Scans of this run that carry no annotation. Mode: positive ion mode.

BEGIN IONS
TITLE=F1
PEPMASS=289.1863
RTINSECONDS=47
86.0992 32
113.0734 29
155.0860 19
157.0988 22
159.0920 20
170.0556 24
176.1023 22
181.1378 23
185.1535 21
198.0946 33
209.1019 19
215.1382 19
228.0845 25
230.0776 27
238.1034 22
255.1345 44
270.1387 20
272.1594 100
273.1617 23
287.1572 25
287.2179 21
289.1903 50
END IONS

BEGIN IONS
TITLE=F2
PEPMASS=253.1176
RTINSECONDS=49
105.0703 13
107.0865 9
117.1119 9
125.1147 16
131.9597 12
139.0500 18
167.0713 9
167.1460 11
175.1199 10
191.0550 10
193.1030 11
195.0199 12
195.1021 13
196.0503 17
198.9301 12
209.0859 13
234.9480 12
235.0152 9
235.0635 11
235.1342 11
235.2045 13
253.1187 100
END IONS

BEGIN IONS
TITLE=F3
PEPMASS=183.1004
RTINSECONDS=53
97.0694 33
98.9780 21
102.0898 43
107.0843 22
123.0427 22
123.0802 18
132.0397 19
134.0473 21
138.0447 25
141.9585 22
151.0349 9
159.9414 16
159.9679 50
165.0563 22
165.0869 22
166.0610 25
166.1021 13
167.1123 19
177.9775 20
183.0990 100
END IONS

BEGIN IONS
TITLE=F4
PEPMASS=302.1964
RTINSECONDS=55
102.0863 14
120.0633 15
123.0426 18
141.0535 13
151.0382 18
151.0765 15
157.0834 28
174.1460 14
177.0409 14
181.0486 14
185.0903 19
206.2025 15
208.0224 16
214.1154 18
242.0333 14
246.1291 15
258.0057 15
278.0302 18
280.1127 15
287.1221 15
289.1639 18
302.1959 100
END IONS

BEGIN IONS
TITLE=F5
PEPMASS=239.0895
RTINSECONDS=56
86.0970 13
105.0347 14
117.0946 9
127.0735 12
139.0762 15
148.0397 20
160.0423 11
160.0876 8
163.0759 11
164.0757 7
175.0698 13
175.9906 14
176.0249 9
181.1237 9
193.0613 11
197.0832 15
206.0540 15
221.0332 10
221.0746 12
223.1165 14
223.1522 7
239.0886 100
END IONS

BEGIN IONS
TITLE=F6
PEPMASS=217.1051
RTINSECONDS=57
84.0508 23
95.0591 16
99.0216 19
99.0474 18
123.0803 22
125.1012 22
142.0559 16
148.0881 12
173.0781 17
174.9776 21
183.0855 8
194.9438 14
199.0964 19
200.9913 21
211.9588 20
217.1021 100
END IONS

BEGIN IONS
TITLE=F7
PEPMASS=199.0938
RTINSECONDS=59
95.0473 17
111.0543 18
116.0624 21
121.0975 16
123.0425 25
136.1187 10
139.0643 18
141.0345 11
156.1011 18
159.9740 17
178.0491 25
181.0591 29
181.0913 18
183.0718 18
187.0269 18
194.0335 16
199.0934 100
END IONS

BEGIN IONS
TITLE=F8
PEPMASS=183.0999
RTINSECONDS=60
84.0817 29
90.9492 19
98.0686 28
99.0472 18
102.0887 22
106.9379 18
113.0612 23
113.9630 23
118.9420 28
121.0625 22
123.0831 36
125.0616 42
126.0316 33
140.0382 20
141.9584 22
143.0591 31
156.1335 26
159.0158 24
159.9697 29
165.0960 23
177.9826 20
183.1006 100
END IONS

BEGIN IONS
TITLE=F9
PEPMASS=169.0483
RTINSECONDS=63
83.0496 17
111.0826 27
123.0824 26
127.0734 22
165.0949 15
165.8558 5
169.0467 100
END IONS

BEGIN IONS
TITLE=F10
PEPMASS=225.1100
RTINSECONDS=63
105.0374 9
109.0987 10
121.0997 10
122.0923 12
123.1177 9
126.1009 9
136.0768 18
159.9664 11
167.0632 13
167.0869 12
169.0822 13
171.1080 12
173.1250 15
177.9799 16
185.1172 11
189.1709 10
191.1075 14
200.1026 14
207.0840 14
209.0374 12
209.1209 9
225.1099 100
END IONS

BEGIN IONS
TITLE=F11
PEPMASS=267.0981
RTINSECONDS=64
84.0397 10
123.1022 10
137.0566 15
174.0565 18
183.0313 13
195.1725 14
198.0542 11
201.0954 12
203.0601 17
207.0324 11
209.1525 12
219.1479 16
221.0150 15
231.1170 13
235.0910 10
240.0852 11
241.0272 14
248.0213 9
249.0511 16
249.0835 20
249.1477 14
267.0949 100
END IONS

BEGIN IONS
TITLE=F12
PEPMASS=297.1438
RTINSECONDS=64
115.0391 11
121.0426 13
139.0496 11
143.1067 12
183.0340 9
183.0933 14
188.1042 10
209.9251 10
231.9564 10
262.1097 10
273.1042 11
277.1274 9
277.9767 10
279.1302 13
279.1667 11
280.1397 10
281.1834 9
286.0093 9
287.1252 11
295.1366 23
295.1784 6
297.1426 100
END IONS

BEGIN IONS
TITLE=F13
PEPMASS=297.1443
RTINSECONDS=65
99.0454 17
101.0593 21
116.0733 18
122.0551 19
129.0658 26
139.0458 18
141.0963 24
158.1008 19
167.0764 23
174.0973 26
183.1341 19
234.0331 21
234.0696 21
237.1110 18
261.9362 20
265.1789 18
278.0769 21
279.1330 30
293.0479 18
294.1535 19
295.1374 20
297.1425 100
END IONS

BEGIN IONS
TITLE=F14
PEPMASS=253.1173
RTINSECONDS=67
93.0545 12
97.0657 13
115.0844 13
120.0767 18
121.0212 14
121.0398 29
121.0826 14
139.0554 15
151.0842 11
153.0538 15
166.0862 25
171.0331 15
176.1204 11
192.1055 16
203.9444 12
204.0325 12
207.1161 17
208.1235 14
234.9391 14
235.1027 13
236.1158 14
253.1198 100
END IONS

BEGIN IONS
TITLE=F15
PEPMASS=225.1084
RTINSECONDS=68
130.0497 10
136.0865 15
159.9593 12
166.1281 14
167.0759 25
173.1334 26
182.9834 25
183.0615 20
189.0948 24
197.9035 16
206.0685 16
207.0703 19
207.1276 19
209.1186 21
209.1533 19
215.1107 22
223.1138 23
225.1122 100
END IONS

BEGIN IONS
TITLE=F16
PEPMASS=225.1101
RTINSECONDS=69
83.0516 13
85.0654 11
93.0717 16
98.9722 16
107.0845 15
112.0854 13
139.0811 14
163.0317 13
164.0810 16
167.0869 11
169.0568 20
179.0712 16
183.0965 11
206.0726 23
207.0770 18
207.1047 11
208.0573 21
208.0946 12
209.1561 15
215.0172 16
223.1049 13
225.1113 100
END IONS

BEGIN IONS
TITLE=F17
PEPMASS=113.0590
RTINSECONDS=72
85.0360 8
102.0306 12
113.0614 100
END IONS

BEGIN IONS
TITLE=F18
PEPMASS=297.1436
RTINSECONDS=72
83.0497 25
95.0805 18
100.0748 18
109.0698 23
139.0528 20
140.0480 15
170.0914 12
183.1934 12
194.0922 18
204.0237 11
234.9083 14
235.0793 19
239.1116 23
257.0282 15
266.1463 12
277.1214 11
278.1202 18
279.1360 16
293.0275 14
295.1346 20
295.1791 11
297.1437 100
END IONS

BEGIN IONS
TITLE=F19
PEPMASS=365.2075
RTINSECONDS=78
94.0656 13
110.0703 13
113.9759 12
117.0903 12
118.0653 11
139.0504 15
159.1014 11
167.0686 19
183.0979 19
188.0719 89
205.0952 100
205.1345 13
206.1019 34
225.0871 12
229.1205 14
230.1224 11
233.0773 12
245.0917 14
333.1312 12
339.8455 11
349.1327 20
350.1431 12
END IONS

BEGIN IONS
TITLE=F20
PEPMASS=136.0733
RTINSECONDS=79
85.9401 12
117.0883 17
136.0759 100
END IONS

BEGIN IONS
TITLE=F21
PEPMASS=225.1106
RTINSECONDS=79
114.0917 89
123.1136 36
127.1119 25
143.1214 26
167.0714 10
173.1386 17
179.0661 23
182.0525 18
182.0767 15
183.0965 36
205.9999 12
206.0826 20
207.0502 10
207.1133 28
209.1416 16
209.1906 21
225.1082 100
END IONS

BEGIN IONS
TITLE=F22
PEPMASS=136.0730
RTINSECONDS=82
89.0637 14
136.0731 100
END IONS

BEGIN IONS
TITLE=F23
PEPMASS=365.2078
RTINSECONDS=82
137.0730 7
144.0804 6
146.0616 9
147.0646 8
160.0698 6
167.0633 8
183.0929 7
188.0707 100
188.1309 7
189.0725 7
205.0974 78
206.0680 11
206.0980 16
206.1309 8
208.0682 9
234.1332 6
234.7309 7
253.0966 6
275.0725 6
306.2148 7
321.0655 6
347.1418 7
END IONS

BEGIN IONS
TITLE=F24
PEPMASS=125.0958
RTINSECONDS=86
89.9608 18
107.0826 27
108.0511 23
108.0905 20
125.0944 100
END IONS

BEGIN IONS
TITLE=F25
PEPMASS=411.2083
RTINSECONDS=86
116.0692 14
143.1122 14
158.0985 12
183.0688 16
183.1008 100
219.1486 12
233.0047 11
250.0807 12
250.1059 11
251.0986 19
251.1217 24
269.1210 15
282.1435 17
297.1020 13
298.1429 14
299.1169 13
301.0799 12
301.1248 12
304.8547 12
310.1628 11
329.1707 14
332.6630 14
END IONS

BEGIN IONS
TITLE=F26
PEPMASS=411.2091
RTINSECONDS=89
143.1094 22
183.0990 100
184.0759 13
184.1014 31
200.0665 12
225.0932 10
228.0729 15
229.1207 15
232.9993 13
241.0278 11
251.0155 14
251.0913 12
251.1117 9
251.1682 11
252.2013 13
273.0916 11
297.1445 11
300.1266 9
303.1010 10
307.0874 11
313.0981 12
369.1230 14
END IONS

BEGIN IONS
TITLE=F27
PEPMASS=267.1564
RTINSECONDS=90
95.0493 22
127.0735 23
133.0876 18
133.1243 32
137.0778 25
143.1117 20
154.0875 25
166.0893 18
179.1165 25
183.1124 29
205.1002 23
208.1690 26
209.1183 17
221.1575 24
222.0676 15
231.0901 26
249.0887 100
249.1426 35
250.0893 28
250.1936 18
251.1080 18
267.1546 61
END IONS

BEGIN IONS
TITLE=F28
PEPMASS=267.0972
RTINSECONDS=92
125.0900 26
175.0906 26
180.0958 32
189.0889 19
235.0850 79
249.0564 70
249.0891 100
250.0913 39
257.1778 42
END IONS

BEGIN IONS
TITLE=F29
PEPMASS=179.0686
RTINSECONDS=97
127.0870 39
137.0615 22
159.9706 28
160.1128 29
162.0945 30
163.0911 33
179.0672 100
END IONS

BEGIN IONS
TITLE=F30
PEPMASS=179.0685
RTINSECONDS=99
97.9780 31
122.0572 24
125.0990 36
132.0878 10
137.0754 19
141.0276 45
143.1069 42
159.9843 22
160.9707 45
163.0695 48
168.0559 46
176.9694 27
179.0673 100
END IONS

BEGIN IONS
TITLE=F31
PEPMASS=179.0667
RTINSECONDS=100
113.0953 85
125.1034 97
128.9730 62
139.9677 68
142.0938 32
142.9664 94
145.0527 32
151.1084 85
160.0699 100
164.9825 47
179.0666 62
END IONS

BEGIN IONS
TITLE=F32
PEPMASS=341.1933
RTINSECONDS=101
110.0578 22
116.0818 30
136.0770 24
163.0860 25
179.0765 24
181.0842 100
181.1156 22
182.0838 56
183.1006 62
193.0253 18
196.0668 21
202.1109 21
219.0509 21
226.1130 22
231.0084 22
273.1770 21
280.0995 23
282.1430 22
313.0343 22
322.0979 23
325.1036 19
339.1152 28
END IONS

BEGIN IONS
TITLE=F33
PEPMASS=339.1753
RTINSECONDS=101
110.0724 25
163.0671 19
173.0467 26
181.0085 20
181.0833 100
182.0791 18
182.8404 30
183.0990 61
223.0787 34
225.1104 19
226.1071 22
229.0965 24
247.1100 20
263.2916 17
277.2207 23
279.1273 22
295.1140 26
320.1331 24
321.1052 19
323.0853 20
337.0575 18
337.1003 32
END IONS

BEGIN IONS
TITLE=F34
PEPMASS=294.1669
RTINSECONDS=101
99.0434 21
113.0593 26
117.0925 19
121.0364 25
165.0541 26
178.0573 28
179.1299 22
181.0831 100
182.0778 21
183.0613 18
183.0976 26
195.1033 19
199.1070 20
222.1211 29
229.0091 29
233.0865 24
237.1141 23
237.1539 20
238.0288 24
239.1361 20
241.0648 19
265.0621 23
END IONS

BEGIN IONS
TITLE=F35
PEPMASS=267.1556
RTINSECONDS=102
87.9529 5
115.1290 23
129.0500 26
136.0748 20
153.0806 18
163.0722 26
207.1016 28
210.0467 28
215.9993 11
222.1181 17
224.1261 20
227.0033 14
232.1116 24
249.0264 13
249.1270 9
249.1553 9
251.1270 18
251.1491 17
259.0818 17
263.0170 19
267.1570 100
END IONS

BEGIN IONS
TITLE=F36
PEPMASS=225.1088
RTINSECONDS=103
93.0678 20
114.9496 17
123.0516 21
127.1140 13
151.0840 14
157.1232 14
162.0997 19
164.0732 17
165.0823 17
165.1284 19
167.0687 19
180.0293 19
181.1077 17
191.1018 16
199.0480 24
207.0644 20
207.1006 23
209.1501 13
225.1095 100
END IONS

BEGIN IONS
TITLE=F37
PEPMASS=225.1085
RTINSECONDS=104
95.0863 23
114.0908 43
116.9719 25
121.1000 18
137.0943 15
162.0947 23
164.0758 16
164.1141 25
179.0607 20
179.9839 20
181.0810 16
189.1249 22
192.0666 30
194.9672 25
197.1142 18
201.1073 26
204.1405 16
207.1362 20
209.1513 34
209.1905 13
211.0901 20
225.1101 100
END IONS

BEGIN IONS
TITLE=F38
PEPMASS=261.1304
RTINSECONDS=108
101.0553 10
113.0572 15
118.0843 16
125.0812 10
132.1038 16
143.0665 12
159.0813 18
178.1025 8
180.0613 10
185.0471 16
190.0790 11
191.1127 8
201.0111 14
225.1289 15
227.1264 15
236.0909 10
242.1451 11
243.1284 11
244.9390 18
245.0699 9
246.0061 11
261.1296 100
END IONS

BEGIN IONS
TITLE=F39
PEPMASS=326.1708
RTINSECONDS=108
95.0630 20
97.0655 15
102.0567 15
112.0873 15
124.0433 14
139.0481 14
156.0840 13
163.0544 12
169.0928 12
181.0594 15
181.0889 19
185.0742 15
203.0435 14
203.0974 14
267.1412 14
289.1709 21
307.1080 15
309.1889 19
315.1627 15
317.0924 13
324.1349 18
326.1716 100
END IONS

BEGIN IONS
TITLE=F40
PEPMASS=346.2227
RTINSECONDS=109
102.0935 100
113.0634 34
116.0647 33
143.0879 62
153.0905 33
155.1102 30
165.0925 30
167.0738 33
175.1190 33
198.0882 28
199.0789 37
200.0889 31
217.1511 28
254.1340 28
256.1093 30
305.0525 33
308.1874 41
314.1206 42
316.1923 37
317.2024 38
336.1988 33
346.2181 72
END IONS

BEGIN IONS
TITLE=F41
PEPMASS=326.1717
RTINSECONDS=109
95.0591 14
109.0635 18
116.0733 13
141.0915 16
156.0737 16
161.1350 14
165.1053 16
166.1382 20
169.0488 18
194.0976 13
197.0833 20
209.0896 16
209.1241 17
217.9824 14
233.0744 17
238.1895 17
264.1810 15
282.1900 16
308.1536 18
309.1707 18
324.0991 14
326.1723 100
END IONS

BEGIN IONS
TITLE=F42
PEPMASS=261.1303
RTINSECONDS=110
83.0515 11
102.0587 10
130.0428 8
137.0289 9
147.1131 10
168.0818 10
170.0602 9
183.1017 10
188.0822 12
189.0782 9
202.1364 9
207.1417 10
209.0752 10
214.1564 10
235.0438 10
235.1280 10
242.1368 11
242.1823 13
243.0322 8
243.1129 11
252.0588 12
261.1314 100
END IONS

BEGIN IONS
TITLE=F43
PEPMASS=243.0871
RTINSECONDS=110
91.0501 24
93.0486 34
113.0572 26
123.1157 25
125.0953 36
127.0736 26
165.1309 32
173.0572 28
173.0782 26
178.1185 25
181.0476 31
183.1044 28
183.1421 25
199.0929 27
203.1087 35
207.1331 70
217.0396 27
224.1559 26
225.0795 25
225.1170 24
226.1520 27
243.0898 100
END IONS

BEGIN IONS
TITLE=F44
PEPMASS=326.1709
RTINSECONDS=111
104.0703 9
110.0703 11
121.0824 9
156.0790 9
166.0817 10
167.1070 9
168.0882 11
181.0755 9
199.0395 9
213.0532 11
237.1784 11
261.0698 9
264.1680 11
270.1376 11
273.1112 11
281.1680 9
282.1849 9
283.0604 9
307.1219 16
324.1299 10
324.1543 10
326.1708 100
END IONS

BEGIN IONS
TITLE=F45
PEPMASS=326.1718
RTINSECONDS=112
81.0455 13
108.0819 13
110.0786 10
111.0880 10
132.1014 10
137.0730 13
139.0527 10
144.1283 11
152.0867 10
155.1051 12
156.0735 20
164.0807 11
166.0867 10
177.1151 11
195.1003 11
197.0468 12
235.1449 10
264.1696 14
280.1494 17
281.1549 16
307.0939 13
326.1693 100
END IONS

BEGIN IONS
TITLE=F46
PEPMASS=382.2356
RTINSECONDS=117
101.0575 23
139.0507 22
151.1112 17
156.0691 18
166.0898 18
182.0849 19
183.1019 29
195.0981 16
207.1049 18
223.0960 32
224.1033 26
225.1025 22
237.1207 17
246.0348 16
252.1479 17
258.1473 18
273.1118 20
292.1729 18
362.6516 17
371.1044 23
380.1630 23
382.2306 100
END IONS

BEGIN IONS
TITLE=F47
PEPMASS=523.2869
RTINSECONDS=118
129.0976 41
136.8869 19
163.0368 20
198.0885 33
201.0001 25
215.0406 28
221.0986 20
226.1557 76
227.1597 35
265.1501 19
267.0863 26
283.1494 27
315.1844 23
324.0923 29
327.1469 23
341.1064 23
374.8540 20
408.1427 20
448.2490 22
470.9518 33
518.9319 25
523.2875 100
END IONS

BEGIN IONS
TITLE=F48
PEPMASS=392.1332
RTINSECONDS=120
97.0596 19
100.0428 20
130.0563 19
151.0425 25
152.0433 17
163.0365 19
188.1263 18
191.0654 18
193.0833 31
195.0986 33
196.0863 18
225.1091 30
239.0990 17
288.0880 16
303.0313 27
303.0840 100
304.0915 28
312.1716 16
315.1483 15
322.0406 16
360.1708 18
373.2048 21
END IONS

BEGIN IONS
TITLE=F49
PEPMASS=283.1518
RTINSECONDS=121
110.0578 14
133.0600 13
135.0753 11
149.0761 11
153.0929 18
156.0615 12
159.0788 11
163.0747 10
175.0645 12
193.0475 17
197.0792 22
201.0393 12
205.1247 12
208.0915 15
238.1363 10
264.1194 13
265.0793 17
265.1075 13
265.1398 16
266.1428 13
267.1542 12
283.1503 100
END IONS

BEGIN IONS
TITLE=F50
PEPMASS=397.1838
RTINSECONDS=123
110.0620 44
139.0504 49
182.0952 41
193.0890 41
194.0781 49
199.1013 52
223.0980 100
223.1432 46
225.0990 49
226.0681 54
237.1140 48
238.0717 52
265.1010 44
267.1314 43
293.1330 44
297.1426 49
328.1232 43
379.0601 43
379.1981 48
380.2252 52
395.0959 43
395.1909 64
END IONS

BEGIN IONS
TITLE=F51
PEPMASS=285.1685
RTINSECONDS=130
99.0432 21
112.0850 18
131.0687 19
151.0690 17
156.0787 18
159.0986 19
167.1070 23
169.0873 18
194.0723 20
222.1593 27
225.0897 18
226.0917 17
228.9845 23
237.0461 19
238.0590 18
239.0341 19
239.0741 21
243.0131 20
255.1441 20
259.0878 21
276.1469 18
285.1653 100
END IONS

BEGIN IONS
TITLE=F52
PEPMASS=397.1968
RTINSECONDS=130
81.0454 21
125.0754 21
138.9774 23
139.0492 20
140.0641 22
205.0942 20
211.0779 28
211.0982 21
221.1008 27
229.0900 33
239.0895 26
241.0581 20
242.1756 20
249.1077 21
267.0838 21
279.1313 25
281.1166 20
337.1837 59
343.1386 20
379.1812 36
395.1866 26
397.1978 100
END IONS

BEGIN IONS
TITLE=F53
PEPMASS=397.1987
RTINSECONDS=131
101.0351 26
120.0806 30
126.0540 31
152.0767 30
173.1172 28
193.0666 27
195.1280 35
199.0813 27
203.1056 27
209.0763 26
214.1181 28
221.0861 31
223.0964 43
234.9933 27
238.0990 41
246.0557 27
253.0775 28
281.0933 35
291.1719 30
311.0850 28
379.1797 47
397.1953 100
END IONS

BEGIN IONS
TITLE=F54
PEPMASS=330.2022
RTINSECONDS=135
109.0281 14
116.0701 15
137.0651 15
143.1092 13
158.0730 16
167.0729 40
171.1056 13
173.0927 17
173.1304 19
184.0999 13
195.0844 16
200.1039 36
202.1079 17
239.0189 12
243.1406 15
251.0510 13
257.0884 19
261.1854 14
296.1683 14
299.1334 12
328.1843 14
330.2006 100
END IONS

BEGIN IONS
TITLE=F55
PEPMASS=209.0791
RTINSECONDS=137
95.0493 8
133.1006 10
136.0886 7
137.0950 11
149.0870 10
163.0746 8
167.1071 6
175.0723 12
177.0938 9
178.0632 22
179.0284 7
179.0604 7
181.0859 6
182.0870 9
185.9935 7
194.0558 12
195.0558 8
200.0633 13
209.0773 100
END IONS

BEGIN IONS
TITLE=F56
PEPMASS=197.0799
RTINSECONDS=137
86.0969 19
91.0519 25
99.0448 23
111.1090 18
114.0353 20
123.0493 25
125.0611 61
130.0676 19
135.0798 22
148.0662 25
151.0740 21
155.0704 18
163.0655 20
165.0386 27
169.1341 23
179.0258 21
179.0701 30
179.1084 19
180.1092 18
181.0806 52
181.1223 44
197.0810 100
END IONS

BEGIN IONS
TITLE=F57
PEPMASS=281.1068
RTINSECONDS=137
101.0592 33
121.0363 78
124.9898 35
129.0589 38
130.0517 32
141.0275 41
154.0602 65
159.0812 41
169.0538 33
171.0405 41
185.0807 63
195.1031 35
234.0858 34
243.0320 32
253.0492 44
259.0649 100
259.1650 39
263.1010 77
265.1436 55
268.1934 33
273.2064 39
277.0735 66
END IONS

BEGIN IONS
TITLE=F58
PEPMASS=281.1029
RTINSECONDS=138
121.0539 34
163.0314 26
169.1006 26
170.0523 29
185.0803 38
202.0422 32
205.0535 27
211.0527 27
215.0549 30
219.0624 32
221.0847 46
223.0732 32
241.0647 26
242.1016 33
259.0643 54
263.0959 45
265.1414 29
268.0679 100
268.1740 37
269.0785 26
277.0748 30
281.0991 30
END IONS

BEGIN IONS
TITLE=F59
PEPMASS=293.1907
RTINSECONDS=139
84.0928 30
98.9701 29
102.0861 24
116.0674 30
123.1164 90
125.0946 28
174.1040 27
177.0913 26
180.1307 30
193.1358 80
194.0560 27
196.0725 33
202.1075 87
210.0842 35
221.0124 27
223.0570 28
229.0771 33
253.2173 25
274.0467 28
274.0757 28
277.0947 27
293.1935 100
END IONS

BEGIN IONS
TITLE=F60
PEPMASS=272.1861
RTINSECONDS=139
93.0370 12
99.0791 13
100.0468 16
101.0573 12
106.0523 15
124.1298 16
139.0480 19
140.1396 14
142.0511 18
155.1102 12
159.0788 14
167.0815 12
192.1465 12
202.1069 12
228.1617 16
229.1266 12
237.1477 13
253.1100 16
253.1488 15
263.1300 13
264.1111 22
272.1853 100
END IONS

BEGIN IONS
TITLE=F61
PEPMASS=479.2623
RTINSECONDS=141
139.0410 12
145.0551 11
164.9876 11
185.0814 15
192.0802 11
197.0497 12
197.0796 11
223.0999 12
251.0922 17
251.1251 100
261.1309 12
268.0761 11
274.1950 11
281.1404 18
283.1535 21
286.1321 13
326.1206 11
329.1521 11
346.1375 11
347.1385 11
359.6722 11
446.2098 11
END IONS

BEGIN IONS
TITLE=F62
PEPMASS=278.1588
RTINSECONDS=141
84.0398 41
95.0823 48
101.0552 37
130.0502 41
136.0584 48
142.0891 38
156.0740 31
159.0788 41
159.1039 42
177.0913 79
196.1338 37
203.0661 38
207.1474 32
214.0398 38
221.0953 39
231.0387 35
242.0768 59
242.1512 35
246.0310 34
258.1338 34
259.0657 41
278.1618 100
END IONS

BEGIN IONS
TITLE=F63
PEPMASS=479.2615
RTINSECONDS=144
123.0515 6
129.1019 6
147.1130 7
167.0892 7
185.0786 10
195.0392 7
217.1539 8
225.1138 7
243.1221 8
251.1253 100
252.0998 7
252.1302 31
267.1200 8
273.0979 8
283.1474 9
291.1348 7
292.0904 7
331.0661 10
348.1299 8
401.0558 8
411.7385 10
422.2425 7
END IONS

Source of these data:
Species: Homo sapiens
Mass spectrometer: maXis
Study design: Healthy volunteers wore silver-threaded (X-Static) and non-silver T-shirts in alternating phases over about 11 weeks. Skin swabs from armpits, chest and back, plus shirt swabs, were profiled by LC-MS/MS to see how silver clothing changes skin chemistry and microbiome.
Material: skin swab, chest
Time: Week 8
Clinical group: healthy
Method: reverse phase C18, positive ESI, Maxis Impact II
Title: Lululemon clothes study
